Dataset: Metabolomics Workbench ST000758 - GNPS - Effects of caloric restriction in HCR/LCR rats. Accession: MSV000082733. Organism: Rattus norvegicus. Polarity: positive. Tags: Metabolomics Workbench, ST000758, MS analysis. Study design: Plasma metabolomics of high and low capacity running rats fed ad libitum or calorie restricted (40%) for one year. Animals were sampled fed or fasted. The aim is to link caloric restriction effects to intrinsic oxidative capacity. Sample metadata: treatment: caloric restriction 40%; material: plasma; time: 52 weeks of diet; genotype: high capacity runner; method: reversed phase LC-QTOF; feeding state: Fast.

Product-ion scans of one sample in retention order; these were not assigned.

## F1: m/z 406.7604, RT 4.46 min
strong (>30%): 317.1776 335.1911 406.7615
medium (5-30%): 86.0968 295.1902 397.7549
weak (<5%): 59.0599 110.9779 125.0012 149.0245 150.0244 156.9587 163.0161 259.0982 286.9225 313.2009 313.2193 318.1757 319.0103 334.1762 346.3584 353.1962 361.1191 364.3178 389.3026 389.3337

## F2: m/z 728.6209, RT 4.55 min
strong (>30%): 149.0232 391.2838
medium (5-30%): 167.0332 261.1487 279.1590
weak (<5%): 71.0877 113.1321 728.6165

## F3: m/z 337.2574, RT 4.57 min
strong (>30%): 337.2530
weak (<5%): 279.0887

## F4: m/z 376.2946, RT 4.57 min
strong (>30%): 376.2927
medium (5-30%): 256.9641 341.3055 374.2730
weak (<5%): 127.0725 130.0884 267.2708 359.3154

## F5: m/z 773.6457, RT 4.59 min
strong (>30%): 184.0734 436.3081 773.6398
medium (5-30%): 376.2902 435.4001 436.4064
weak (<5%): 185.0785 394.2979 419.3162 454.3152 756.4468 771.0806

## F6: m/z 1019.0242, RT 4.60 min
strong (>30%): 344.3503 681.6830
medium (5-30%): 1019.0180
weak (<5%): 343.3501 680.6832

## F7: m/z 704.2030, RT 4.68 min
strong (>30%): 644.2988 704.2102
medium (5-30%): 355.0618 357.0666 371.1036 372.0944 373.0970 447.1192 643.2899 669.1603
weak (<5%): 223.0697 266.9930 281.0528 297.0889 317.0901 341.0086 342.0238 343.0105 356.0677 369.3548 429.0939 430.0970 431.0926 445.1221 446.1087 446.1238 605.3131 669.2046

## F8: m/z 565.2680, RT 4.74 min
strong (>30%): 509.1830
medium (5-30%): 223.0505 271.2055 279.1138 335.1756 397.0605 453.1195
weak (<5%): 159.0788 175.0127 205.0403 213.1628 215.1425 241.0609 243.1708 297.1234

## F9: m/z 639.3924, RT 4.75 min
strong (>30%): 510.1866 566.2487 622.3102
medium (5-30%): 223.0511 224.0547 271.2049 272.2087 279.1141 280.1173 335.1768 336.1803 453.1217 454.1251 509.1834 565.2466 621.3085 623.9449 624.1386
weak (<5%): 215.1422 216.1458 397.0597 398.0634 434.1571 620.3180 623.3602 623.7309 623.7759 624.3268

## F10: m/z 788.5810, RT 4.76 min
strong (>30%): 770.5656 788.5781
medium (5-30%): 184.0722
weak (<5%): 621.3102

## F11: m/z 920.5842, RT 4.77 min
strong (>30%): 625.5167 885.5497
medium (5-30%): 341.3043 920.5790
weak (<5%): 184.0750 243.2129 267.2115 285.2191 621.3158 623.5262 638.3391 806.5761 867.5371 903.5270 903.5750

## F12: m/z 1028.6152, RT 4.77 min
strong (>30%): 621.3085 638.3361
medium (5-30%): 565.2434 1028.6149
weak (<5%): 335.1758 391.2831 509.1836

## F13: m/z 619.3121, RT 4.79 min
strong (>30%): 453.1186 497.2319
medium (5-30%): 239.0432

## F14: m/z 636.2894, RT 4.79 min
strong (>30%): 619.2977 621.3091
medium (5-30%): 265.0938 565.2256
weak (<5%): 337.1539 337.1688 430.3753 509.1785 522.9632 565.2398

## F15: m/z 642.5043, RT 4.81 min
strong (>30%): 625.3210
medium (5-30%): 512.1912 513.1965 569.2592
weak (<5%): 223.0518 224.0555 225.0584 271.2049 279.1144 280.1168 281.1216 337.1815 338.1840 453.1217 455.1274 456.1305 457.1327 509.1815 511.1904 565.2489 568.2552 621.3081 624.3206

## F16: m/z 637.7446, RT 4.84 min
strong (>30%): 509.1843 565.2469 621.3080
medium (5-30%): 223.0517 271.2051 279.1143 335.1768 453.1224
weak (<5%): 215.1427 397.0593 433.1526 619.3188

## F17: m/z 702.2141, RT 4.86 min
strong (>30%): 355.0700 371.1007 429.0868 445.1197 702.2116
medium (5-30%): 223.0637 266.9987 281.0512 297.0826 341.0184 643.2894 644.2940 667.1766
weak (<5%): 149.0451 184.0735 207.0308 225.0422 268.9790 285.0088 299.0598 315.0940 359.0273 463.1298 503.1023 519.1418 651.1421 685.1840 685.2298

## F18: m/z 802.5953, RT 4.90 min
strong (>30%): 784.5819 802.5891
medium (5-30%): 184.0733
weak (<5%): 369.3510

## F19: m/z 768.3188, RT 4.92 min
strong (>30%): 768.3290
medium (5-30%): 116.0534 352.1786 367.3422 369.3540 383.3321 635.2784 715.5243 733.5400 751.5497
weak (<5%): 88.0234 88.1136 184.0731 283.1703 350.3403 365.1974 384.3309 635.2499 650.1157 688.5386 697.4919 708.1863 708.4282 733.5859 750.5310 750.5558 751.3638 751.3832

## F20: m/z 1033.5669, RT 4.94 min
strong (>30%): 413.2669 643.2938 1033.5692
medium (5-30%): 626.4072 643.4424
weak (<5%): 301.1417 505.3598 622.3119 625.4074 642.4413 708.4050 944.6996 971.4426 971.4717 972.4604 973.4989 1002.4896

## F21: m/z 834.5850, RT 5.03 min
strong (>30%): 816.5854 834.5809
medium (5-30%): 184.0731
weak (<5%): 599.3709 643.2867 651.4930 705.4039 771.5204 775.5007 817.5256 831.8702

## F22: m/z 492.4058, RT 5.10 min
strong (>30%): 102.1287 363.1741 419.2350 475.2954 492.4044
medium (5-30%): 251.0461 307.1102
weak (<5%): 60.0840 74.1011 88.1115 100.1141 184.0722 325.2116 411.0929 418.3761 431.2477 451.3479 451.3749 457.2832 475.1784 475.4415

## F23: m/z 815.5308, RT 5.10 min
strong (>30%): 219.1751 413.2691 797.5851
medium (5-30%): 184.0726 353.2298 524.2905 580.3535 658.3755 686.3779 756.5267 798.5072
weak (<5%): 163.1115 177.0950 186.0773 220.0991 362.1647 418.0932 447.2017 552.3396 564.3495 580.3197 580.3365 718.4755 762.5068 770.4971 796.5670 798.4744 805.6340

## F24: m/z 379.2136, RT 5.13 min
strong (>30%): 149.0227 214.9528 258.9466 258.9672
medium (5-30%): 101.0597 154.9342 172.9429 179.1045 232.9611 256.9604 256.9976 275.0081
weak (<5%): 98.9771 232.9737 276.9847

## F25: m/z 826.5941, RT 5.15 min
strong (>30%): 808.5846 826.5917
medium (5-30%): 184.0734
weak (<5%): 643.5200 766.5072 767.5082

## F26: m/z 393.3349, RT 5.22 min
strong (>30%): 149.0233 150.0260 151.0289 393.3317
medium (5-30%): 71.0882 167.0327 168.0395 169.0385 184.0745 279.1562 281.1641
weak (<5%): 57.0731 58.0791 67.0593 72.0898 113.1314 114.1359 121.0289 122.0352 167.0611 185.0851 262.1485 268.1854 272.9508 280.1649 375.3662

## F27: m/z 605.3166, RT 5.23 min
strong (>30%): 369.3485 370.3514 493.1927 549.2510 605.3209
medium (5-30%): 149.0155 225.0645 437.1249 545.3492 588.3558
weak (<5%): 381.0587 383.3323 508.4409

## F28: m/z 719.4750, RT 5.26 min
strong (>30%): 184.0729 219.1765 702.4456 719.4703
medium (5-30%): 355.2672 496.2608 617.1729 646.3658
weak (<5%): 135.1202 185.0140 203.1438 219.1965 496.2875 617.1374 646.3945

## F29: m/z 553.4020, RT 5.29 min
strong (>30%): 369.3523
medium (5-30%): 370.2581 536.3758
weak (<5%): 123.1191 137.1311 161.1254 173.1387 175.1423 175.1557 179.1777 217.1957 223.0622 243.2109 259.2540 273.2661 282.0472 355.0604 356.0667 361.2469 371.0901 372.0927 372.1131 482.3351 518.5140 553.4075

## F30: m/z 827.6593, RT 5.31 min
strong (>30%): 809.5861
medium (5-30%): 184.0735
weak (<5%): 185.0764 808.5802

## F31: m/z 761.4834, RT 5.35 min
strong (>30%): 219.1742 632.3322 688.3943 761.4828
medium (5-30%): 744.4562
weak (<5%): 163.1129 179.1048 184.0736 203.1441 470.2305 519.1938 520.1993 526.2847 576.2701 602.5156 702.5659 703.5581 731.5251 743.5527

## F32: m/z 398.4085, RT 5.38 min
strong (>30%): 59.0619 340.3607 398.4044
medium (5-30%): 88.1149 112.1354 149.0214 165.1659 353.3523 363.1855 380.3275 381.2121 381.3499 381.3729 398.4130
weak (<5%): 363.3268

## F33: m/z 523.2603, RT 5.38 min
strong (>30%): 159.0804 523.2600
medium (5-30%): 107.0500 159.0192 215.0851 253.1232
weak (<5%): 91.0633 103.0579 116.0610 117.0644 117.0726 131.0497 131.0824 131.0910 132.1341 133.0632 133.0743 141.0695 144.0555 145.0599 145.0696 147.0812 402.9494 427.3510

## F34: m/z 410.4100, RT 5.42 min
strong (>30%): 149.0236 393.2204 393.2924
medium (5-30%): 59.0665 150.0253 151.0299 167.0344 261.1388 262.1502 279.1613 281.1666 289.9354 393.2437 410.4134
weak (<5%): 71.0896 81.0732 113.1345 115.0740 121.0354 168.0409 189.1852 261.1576 280.1531

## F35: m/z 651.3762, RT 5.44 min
strong (>30%): 595.3196 616.5076
medium (5-30%): 159.0802 175.0193 215.1409 253.1222 261.1123 271.2216 338.2789 392.3018
weak (<5%): 107.0466 231.0819 616.4745

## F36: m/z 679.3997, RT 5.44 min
strong (>30%): 679.3911
medium (5-30%): 340.3573
weak (<5%): 59.0624 619.2144 621.3444 621.3724

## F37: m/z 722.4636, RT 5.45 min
strong (>30%): 722.4607
medium (5-30%): 102.1268 184.0713 185.0720 383.3246 621.3181 623.3449 687.5120
weak (<5%): 279.1595 314.1436

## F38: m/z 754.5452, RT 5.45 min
strong (>30%): 754.5421
medium (5-30%): 184.0725 388.3545 389.3543
weak (<5%): 102.1287 124.9975 347.3112 364.2625 364.3554 367.3338 367.3463 368.3385 369.3599 383.3330 384.3323 394.1533 413.2737 413.9711 414.2698 415.1999 655.4140 736.5465 737.4795

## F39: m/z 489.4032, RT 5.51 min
strong (>30%): 489.4044
medium (5-30%): 59.0636 431.3521
weak (<5%): 431.3734 487.8242

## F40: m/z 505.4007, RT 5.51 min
strong (>30%): 59.0628 470.3710 505.3961
medium (5-30%): 74.0996 445.3631 488.3912
weak (<5%): 117.0369 385.2818 392.2451 423.3398 432.3736

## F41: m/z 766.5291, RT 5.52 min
strong (>30%): 766.5338
medium (5-30%): 184.0718 359.2565 748.5226
weak (<5%): 88.1211 125.0046 131.0800 243.2072 285.2095 341.2955 359.2972 367.3409 369.3587 383.3242 383.3393 390.2650 390.2851 500.2733 605.4767 607.5074 625.5089 625.5248 644.3084 749.4871 749.5295

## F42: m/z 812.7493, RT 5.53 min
strong (>30%): 184.0734 794.5983
medium (5-30%): 429.3721 754.5316
weak (<5%): 125.0011 185.0771 366.3581 366.3782 369.3502 411.3518 447.3463 754.4894 780.5414 780.5747 812.7599

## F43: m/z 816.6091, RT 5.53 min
strong (>30%): 798.6002
medium (5-30%): 184.0726 219.1743 220.1770 233.1868 362.1710 799.5170 799.5420
weak (<5%): 163.1087 234.1917 363.1776 429.3605 504.4402 580.3463 581.3201 687.3914 743.4466 743.4582 756.5435 758.5440 796.0175 798.6592 813.9635

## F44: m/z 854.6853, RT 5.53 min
strong (>30%): 391.2838 836.6066
medium (5-30%): 149.0226 184.0726 279.1582 408.3076 429.3729 447.3418
weak (<5%): 113.1323 141.1642 167.0324 185.0781 261.1488 447.3777 447.3999 464.4060

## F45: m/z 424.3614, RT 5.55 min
strong (>30%): 239.1465 364.2612 407.3237 424.3675
medium (5-30%): 59.0627 89.0645 133.0904 136.1214 149.0259 162.9469 166.0895 167.0362 195.1158 355.2510 364.2487 407.3441 407.3840
weak (<5%): 177.1154 250.2491 407.2116

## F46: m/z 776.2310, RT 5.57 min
strong (>30%): 355.0702 371.1021 776.2307
medium (5-30%): 223.0632 281.0509 297.0820 341.0173 429.0883 445.1198 503.1060 741.1952
weak (<5%): 147.0669 149.0462 167.0554 184.0741 207.0333 221.0833 266.9982 268.9764 285.0120 299.0601 359.0273 389.1125 415.0367 519.1364 593.4493 717.4458 725.1660

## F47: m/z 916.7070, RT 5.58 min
strong (>30%): 469.3663 470.3685
medium (5-30%): 829.6147
weak (<5%): 184.0744 409.3547 449.2394 467.8737 468.8419 469.4044 470.4403 491.4533 524.2954 623.5076 639.5200 639.5493 733.5039 810.6039 811.5747 811.6215 856.5489 857.4904

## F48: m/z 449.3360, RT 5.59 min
strong (>30%): 59.0630
medium (5-30%): 431.3871
weak (<5%): 59.0868 85.0999 149.0287 150.0262 151.0262 152.0852 290.1853 308.2021

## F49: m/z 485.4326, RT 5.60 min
strong (>30%): 467.3486 485.4325
medium (5-30%): 59.0627 215.0225 467.2813 467.3855
weak (<5%): 59.9147 88.1139 141.0912 173.0585 341.1811 364.9698 425.3215 483.7884

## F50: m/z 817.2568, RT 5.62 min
strong (>30%): 219.1750 730.5370 799.5985 800.5222 817.2563
medium (5-30%): 59.0631 179.1071 184.0746 318.1822 470.2274 536.3342 564.3345 576.2670 582.3382 632.3396 688.4018 744.4658 798.5886
weak (<5%): 220.1751 233.1889 369.3549 526.2808 582.3640 632.3660 744.4471 754.5189 798.6091 802.5327

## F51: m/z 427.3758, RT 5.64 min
strong (>30%): 185.1163 203.1254 324.3105 410.4036
medium (5-30%): 59.0672 121.1048 139.1148 165.0852 410.4199 410.4408
weak (<5%): 57.0759 149.0946
